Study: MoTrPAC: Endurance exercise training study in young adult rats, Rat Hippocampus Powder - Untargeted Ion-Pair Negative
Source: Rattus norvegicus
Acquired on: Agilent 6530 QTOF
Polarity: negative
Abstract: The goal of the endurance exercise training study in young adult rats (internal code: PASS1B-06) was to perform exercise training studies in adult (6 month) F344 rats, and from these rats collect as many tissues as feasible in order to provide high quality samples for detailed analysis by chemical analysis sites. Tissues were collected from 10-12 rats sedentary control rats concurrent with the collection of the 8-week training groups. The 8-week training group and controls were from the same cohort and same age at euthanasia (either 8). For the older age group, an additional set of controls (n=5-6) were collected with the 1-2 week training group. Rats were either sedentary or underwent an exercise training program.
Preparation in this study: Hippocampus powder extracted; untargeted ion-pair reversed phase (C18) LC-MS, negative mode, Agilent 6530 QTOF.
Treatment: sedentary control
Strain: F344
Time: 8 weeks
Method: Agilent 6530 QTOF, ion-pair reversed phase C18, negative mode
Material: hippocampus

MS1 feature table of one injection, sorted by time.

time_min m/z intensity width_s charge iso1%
7.50 1015.023 1.2e3 12 - -
7.50 993.042 1.2e3 9 - -
7.52 601.106 2.0e3 10 - -
7.52 578.991 1.9e3 7 - -
7.52 600.972 1.8e3 14 - -
7.52 502.993 1.8e3 12 - -
7.52 465.003 1.7e3 6 - -
7.52 602.110 1.6e3 7 - -
7.52 591.008 1.6e3 5 - -
7.52 584.992 1.5e3 10 - -
7.52 1024.009 1.5e3 8 1 48
7.52 328.938 1.3e3 10 - -
7.54 489.041 3.6e3 21 - -
7.54 580.129 2.6e3 6 - -
7.54 350.110 2.4e3 7 - -
7.54 763.024 1.7e3 12 - -
7.54 87.010 1.7e3 9 - -
7.55 550.113 1.8e3 6 - -
7.55 490.989 1.8e3 17 - -
7.57 533.001 1.4e3 20 - -
7.59 608.996 1.6e3 11 - -
7.59 630.981 1.2e3 21 - -
7.60 473.033 1.8e3 7 - -
7.60 451.047 1.7e3 9 - -
7.62 497.004 2.8e3 16 - -
7.62 587.003 2.0e3 14 - -
7.62 481.058 1.7e3 6 - -
7.62 408.987 1.3e3 12 - -
7.64 511.022 2.9e3 23 - -
7.64 572.989 2.1e3 20 - -
7.64 602.993 1.4e3 8 - -
7.64 465.049 1.2e3 4 - -
7.65 59.015 2.7e3 14 - -
7.65 221.030 2.7e3 8 - -
7.65 498.983 1.7e3 18 - -
7.65 374.992 1.4e3 11 - -
7.65 217.003 1.4e3 17 - -
7.65 579.002 1.4e3 6 - -
7.65 456.999 1.2e3 20 - -
7.65 522.968 1.1e3 14 - -
7.67 130.944 4.8e3 18 - -
7.67 381.009 1.9e3 15 - -
7.67 652.079 1.6e3 5 - -
7.67 141.017 1.5e3 11 - -
7.67 580.985 1.5e3 16 - -
7.67 100.933 1.3e3 14 - -
7.67 454.175 1.2e3 15 - -
7.67 545.011 1.2e3 13 - -
7.69 608.116 4.2e3 7 - -
7.69 630.098 2.7e3 5 1 30
7.69 498.053 2.5e3 6 - -
7.69 505.001 2.5e3 15 - -
7.69 214.182 2.0e3 17 - -
7.69 303.034 1.5e3 8 - -
7.69 622.119 1.3e3 5 - -
7.69 485.056 1.3e3 7 - -
7.69 328.056 1.2e3 4 - -
7.69 558.071 1.2e3 7 - -
7.69 555.031 1.2e3 8 - -
7.70 482.082 2.8e3 7 1 37
7.70 704.117 2.3e3 6 - -
7.70 422.997 2.3e3 16 - -
7.70 478.023 2.2e3 5 - -
7.70 463.075 2.1e3 7 - -
7.70 463.011 1.9e3 19 - -
7.70 423.025 1.8e3 10 - -
7.70 469.027 1.5e3 10 - -
7.70 580.051 1.4e3 6 - -
7.70 496.192 1.4e3 10 - -
7.70 585.043 1.3e3 10 - -
7.70 577.014 1.2e3 8 - -
7.72 660.110 3.4e3 7 - -
7.72 325.015 2.9e3 8 - -
7.72 476.066 2.7e3 8 - -
7.72 418.093 1.6e3 6 - -
7.72 607.020 1.5e3 7 - -
7.72 564.085 1.5e3 7 - -
7.72 480.990 1.4e3 8 - -
7.72 387.026 1.3e3 14 - -
7.72 376.119 1.3e3 22 - -
7.72 119.947 1.2e3 13 - -
7.74 116.929 4.5e3 15 - -
7.74 259.023 4.3e3 15 - -
7.74 438.994 2.3e3 16 - -
7.74 527.013 2.2e3 14 - -
7.74 682.091 1.6e3 9 - -
7.74 512.970 1.1e3 14 - -
7.75 519.052 3.5e3 9 - -
7.75 363.007 2.5e3 10 - -
7.75 445.010 2.5e3 13 - -
7.75 548.098 2.2e3 6 1 31
7.75 520.996 1.9e3 15 - -
7.75 570.078 1.9e3 6 - -
7.75 603.000 1.8e3 13 - -
7.75 609.017 1.4e3 7 - -
7.75 132.924 1.4e3 16 - -
7.77 96.970 1.8e3 13 - -
7.77 541.035 1.8e3 10 - -
7.79 1062.022 3.1e3 4 1 22
7.79 451.001 3.0e3 5 - -
7.79 429.020 2.4e3 6 - -
7.79 940.000 1.9e3 9 - -
7.79 966.001 1.6e3 6 - -
7.79 805.985 1.6e3 12 - -
7.79 168.991 1.5e3 12 - -
7.79 1089.991 1.3e3 10 - -
7.80 1037.935 2.4e3 19 1 39
7.80 467.053 1.2e3 12 - -
7.84 536.992 1.5e3 6 - -
7.84 797.020 1.5e3 5 - -
7.84 599.983 1.3e3 8 - -
7.85 702.133 1.6e3 6 - -
7.87 515.009 5.6e3 8 1 19
7.87 929.075 3.3e3 6 1 52
7.87 449.058 3.1e3 6 - -
7.87 767.022 2.2e3 7 - -
7.87 268.917 2.1e3 12 - -
7.87 511.037 1.8e3 6 - -
7.87 700.153 1.6e3 7 - -
7.87 575.030 1.6e3 6 - -
7.87 527.961 1.3e3 7 - -
7.88 420.999 5.3e3 7 1 18
7.88 422.954 4.8e3 7 - -
7.88 839.041 4.3e3 7 1 36
7.88 861.025 4.2e3 7 1 36
7.88 605.040 3.9e3 8 - -
7.88 691.028 3.7e3 6 1 27
7.88 405.032 3.6e3 7 - -
7.88 427.014 3.2e3 7 1 24
7.88 553.049 2.9e3 7 - -
7.88 1185.060 2.4e3 7 - -
7.88 509.017 2.3e3 8 - -
7.88 685.012 2.2e3 8 - -
7.88 1100.045 2.0e3 6 1 46
7.88 1163.080 1.9e3 7 1 60
7.88 1053.002 1.8e3 6 - -
7.88 442.988 1.6e3 7 - -
7.88 481.016 1.5e3 7 - -
7.88 745.031 1.4e3 7 - -
7.88 769.990 1.4e3 6 - -
7.88 946.008 1.3e3 5 1 44
7.88 438.971 1.3e3 4 - -
7.88 464.971 1.3e3 4 - -
7.88 1037.044 1.3e3 6 - -
7.88 471.041 1.2e3 6 - -
7.90 754.024 4.8e3 6 1 31
7.90 429.988 3.3e3 5 - -
7.90 951.060 3.0e3 7 - -
7.90 503.000 2.8e3 7 - -
7.90 1009.048 2.5e3 6 - -
7.90 492.984 2.1e3 7 - -
7.90 524.982 1.8e3 7 - -
7.90 606.983 1.7e3 6 - -
7.90 1135.020 1.6e3 6 1 39
7.92 789.003 2.3e3 7 - -
7.92 1113.038 1.8e3 8 - -
7.92 530.995 1.1e3 7 - -
7.97 1032.034 2.2e3 10 1 37
7.97 1010.054 2.0e3 5 - -
7.97 1054.010 1.9e3 7 - -
7.98 1034.059 5.6e3 4 - -
7.98 1056.042 4.6e3 4 1 44
7.98 1049.070 4.3e3 6 1 43
7.98 1078.024 3.1e3 4 - -
7.98 422.926 2.2e3 4 - -
7.98 1087.022 1.7e3 7 - -
7.98 1094.026 1.7e3 10 - -
7.98 801.991 1.5e3 7 - -
7.98 709.018 1.4e3 6 - -
7.98 450.994 1.3e3 7 - -
8.00 817.000 5.1e3 7 1 31
8.00 717.018 4.6e3 7 1 27
8.00 622.037 3.4e3 7 1 29
8.00 459.991 2.5e3 6 - -
8.00 446.934 2.0e3 6 - -
8.00 1072.048 1.8e3 6 - -
8.00 410.006 1.3e3 6 - -
8.02 532.012 3.5e3 7 - -
8.02 1043.061 3.4e3 7 1 44
8.02 754.010 3.2e3 6 - -
8.02 1065.044 3.0e3 7 - -
8.02 466.003 3.0e3 7 - -
8.02 1119.045 2.8e3 6 - -
8.02 517.002 2.5e3 7 - -
8.02 673.036 2.3e3 6 - -
8.02 1076.566 2.1e3 5 2 87
8.02 1128.996 1.4e3 7 1 57
8.02 913.549 1.4e3 6 - -
8.02 1087.555 1.3e3 6 - -
8.02 906.041 1.2e3 5 - -
8.03 384.006 4.1e3 7 - -
8.03 1073.583 3.3e3 4 - -
8.03 1080.586 3.2e3 5 1 57
8.03 607.029 3.2e3 7 - -
8.03 910.059 3.2e3 5 2 77
8.03 1091.577 2.8e3 6 2 110
8.03 1084.068 2.6e3 6 2 93
8.03 899.068 2.1e3 6 - -
8.03 1088.592 2.1e3 5 - -
8.03 1124.013 1.8e3 7 - -
8.03 1065.570 1.5e3 6 2 125
8.03 847.980 1.5e3 9 - -
8.03 481.974 1.4e3 7 - -
8.03 845.006 1.3e3 7 - -
8.03 932.039 1.3e3 5 - -
8.03 468.980 1.3e3 6 - -
8.03 1127.035 1.3e3 5 - -
8.03 1193.023 1.2e3 8 - -
8.03 592.029 1.2e3 7 - -
8.07 1139.023 3.4e3 6 - -
8.07 902.557 2.5e3 6 - -
8.07 461.944 2.1e3 6 - -
8.07 866.988 1.9e3 6 - -
8.07 917.561 1.7e3 5 2 133
8.07 895.045 1.7e3 9 - -
8.07 1102.565 1.6e3 5 - -
8.07 1195.991 1.4e3 6 1 54
8.07 59.010 1.4e3 7 - -
8.07 1110.559 1.3e3 6 - -
8.07 829.997 1.3e3 7 - -
8.07 1120.040 1.3e3 6 - -
8.07 775.991 1.2e3 7 - -
8.10 1139.101 2.8e3 6 - -
8.10 1196.082 1.6e3 6 - -
8.10 867.048 1.5e3 8 - -
8.10 1154.113 1.4e3 6 - -
8.10 845.064 1.2e3 8 - -
8.10 1148.098 1.2e3 6 - -
8.12 917.049 2.4e3 4 - -
8.12 336.016 1.7e3 4 - -
8.12 911.027 1.5e3 7 - -
8.12 1051.947 1.3e3 23 - -
8.12 734.082 1.2e3 4 - -
8.15 983.994 3.5e3 28 - -
8.15 721.056 2.0e3 9 - -
8.22 217.004 1.4e3 4 - -
8.22 59.015 1.4e3 6 - -
8.25 463.011 1.3e3 19 - -
8.27 381.009 1.2e3 13 - -
8.30 505.001 1.4e3 20 - -
8.33 134.047 1.4e3 7 - -
8.35 513.255 1.4e3 8 - -
8.37 356.103 1.3e3 7 - -
8.38 59.015 1.7e3 11 - -
8.38 658.259 1.3e3 12 - -
8.42 130.945 2.3e3 10 - -
8.42 263.023 1.2e3 11 - -
8.42 116.929 1.1e3 10 - -
8.43 473.260 1.9e3 4 - -
8.47 1169.123 5.5e3 4 - -
8.47 516.012 2.8e3 4 - -
8.48 1056.183 4.0e3 13 - -
8.48 794.060 3.1e3 14 - -
8.48 1163.105 2.8e3 4 - -
8.48 509.994 1.8e3 13 - -
8.48 586.048 1.7e3 16 - -
8.48 1066.172 1.6e3 9 - -
8.48 507.020 1.5e3 15 - -
8.48 732.081 1.5e3 15 - -
8.48 463.995 1.2e3 16 - -
8.48 1102.115 1.2e3 4 - -
8.50 1079.136 5.4e3 11 - -
8.50 1070.150 4.9e3 9 - -
8.50 504.045 4.5e3 13 1 24
8.50 1096.103 4.0e3 12 1 41
8.50 461.997 2.6e3 12 - -
8.50 63.294 2.3e3 8 - -
8.50 793.047 2.1e3 10 - -
8.50 63.374 1.7e3 8 - -
8.50 897.117 1.7e3 10 - -
8.50 64.260 1.6e3 9 - -
8.50 64.585 1.6e3 7 - -
8.50 51.229 1.5e3 8 - -
8.50 628.088 1.3e3 4 - -
8.52 429.062 5.1e3 13 1 26
8.52 61.697 3.5e3 7 - -
8.52 61.777 3.2e3 7 - -
8.52 61.168 3.1e3 6 - -
8.52 80.566 2.8e3 7 - -
8.52 61.221 2.7e3 7 - -
8.52 61.618 2.6e3 8 - -
8.52 80.624 2.3e3 7 - -
8.52 707.136 2.0e3 8 - -
8.52 62.175 2.0e3 8 - -
8.52 1077.182 1.9e3 10 - -
8.52 670.094 1.9e3 11 - -
8.52 91.795 1.8e3 7 - -
8.52 889.633 1.7e3 8 - -
8.52 80.744 1.7e3 5 - -
8.52 81.992 1.6e3 5 - -
8.52 1060.158 1.6e3 9 - -
8.52 718.107 1.5e3 10 - -
8.52 63.134 1.4e3 6 - -
8.52 60.905 1.4e3 8 - -
8.52 75.179 1.4e3 5 - -
8.52 103.546 1.3e3 7 - -
8.52 63.345 1.3e3 6 - -
8.52 61.737 1.3e3 4 - -
8.52 61.380 1.1e3 6 - -
8.53 59.908 4.1e3 5 - -
8.53 60.010 3.9e3 4 - -
8.53 1059.156 3.6e3 9 2 85
8.53 59.802 3.6e3 7 - -
8.53 60.038 3.3e3 7 - -
8.53 60.117 3.0e3 7 - -
8.53 79.269 2.8e3 5 - -
8.53 79.209 2.7e3 4 - -
8.53 89.745 2.6e3 7 - -
8.53 885.625 2.6e3 8 1 41
8.53 80.506 2.5e3 6 - -
8.53 59.854 2.5e3 5 - -
8.53 61.011 2.2e3 7 - -
8.53 102.174 1.9e3 6 - -
8.53 80.684 1.8e3 5 - -
8.53 89.650 1.8e3 7 - -
8.53 61.272 1.7e3 5 - -
8.53 60.864 1.7e3 4 - -
8.53 79.150 1.6e3 5 - -
8.53 79.384 1.6e3 5 - -
8.53 79.444 1.6e3 5 - -
8.53 83.247 1.5e3 5 - -
8.53 107.578 1.5e3 5 - -
8.53 576.076 1.5e3 11 - -
8.53 102.107 1.4e3 5 - -
8.53 218.104 1.4e3 7 - -
8.53 124.351 1.4e3 4 - -
8.53 90.767 1.3e3 6 - -
8.53 74.233 1.2e3 4 - -
8.53 96.970 1.2e3 11 - -
8.53 103.609 1.2e3 7 - -
8.53 125.517 1.2e3 4 - -
8.53 90.720 1.2e3 4 - -
8.55 61.063 4.0e3 7 - -
8.55 61.115 3.4e3 7 - -
8.55 59.881 3.3e3 6 - -
8.55 62.333 2.4e3 7 - -
8.55 62.279 2.2e3 7 - -
8.55 102.238 2.2e3 6 - -
8.55 89.836 2.2e3 5 - -
8.55 61.857 2.2e3 7 - -
8.55 61.538 1.8e3 8 - -
8.55 81.872 1.7e3 6 - -
8.55 91.889 1.7e3 4 - -
8.55 74.275 1.7e3 5 - -
8.55 80.446 1.7e3 7 - -
8.55 60.747 1.6e3 5 - -
8.55 62.386 1.5e3 6 - -
8.55 1054.200 1.5e3 8 - -
8.55 102.303 1.4e3 6 - -
8.55 61.657 1.3e3 4 - -
8.55 443.985 1.3e3 11 - -
8.55 458.068 1.2e3 12 - -
8.55 89.931 1.2e3 4 - -
8.57 63.455 3.8e3 8 - -
8.57 368.038 3.7e3 13 - -
8.57 78.960 2.8e3 9 - -
8.57 889.134 2.7e3 9 - -
8.57 738.086 2.4e3 14 - -
8.57 62.227 2.2e3 7 - -
8.57 63.615 1.7e3 8 - -
8.57 63.504 1.4e3 6 - -
8.57 75.138 1.4e3 6 - -
8.57 472.084 1.3e3 9 - -
8.57 62.015 1.3e3 5 - -
8.57 52.854 1.3e3 8 - -
8.57 51.375 1.2e3 8 - -
8.57 64.909 1.2e3 7 - -
8.57 666.104 1.1e3 7 - -
8.57 105.056 1.1e3 6 - -
8.58 813.073 5.2e3 14 1 37
8.58 888.633 5.1e3 9 - -
8.58 1070.649 4.4e3 10 - -
8.58 1081.140 4.3e3 10 2 67
8.58 1160.140 3.7e3 11 1 41
8.58 731.077 3.3e3 12 - -
8.58 896.616 2.9e3 10 - -
8.58 1080.137 2.6e3 11 - -
8.58 1098.099 2.3e3 10 1 50
8.58 1071.146 2.3e3 9 - -
8.58 558.065 1.6e3 6 - -
8.58 926.333 1.5e3 11 - -
8.58 466.013 1.4e3 16 - -
8.58 65.233 1.4e3 9 - -
8.58 106.442 1.3e3 6 - -
8.58 54.502 1.2e3 7 - -
8.60 450.041 5.6e3 15 1 25
8.60 899.622 4.5e3 10 2 74
8.60 1182.123 4.4e3 8 1 28
8.60 1084.648 2.6e3 5 - -
8.60 797.103 2.3e3 14 1 39
8.60 749.039 1.9e3 11 - -
8.60 529.003 1.8e3 16 - -
8.60 1092.128 1.8e3 6 - -
8.60 52.927 1.7e3 8 - -
8.60 1057.182 1.6e3 7 - -
8.60 1118.082 1.5e3 13 - -
8.60 795.064 1.5e3 14 - -
8.60 939.101 1.4e3 7 - -
8.60 1126.633 1.3e3 3 - -
8.60 1040.037 1.2e3 16 - -
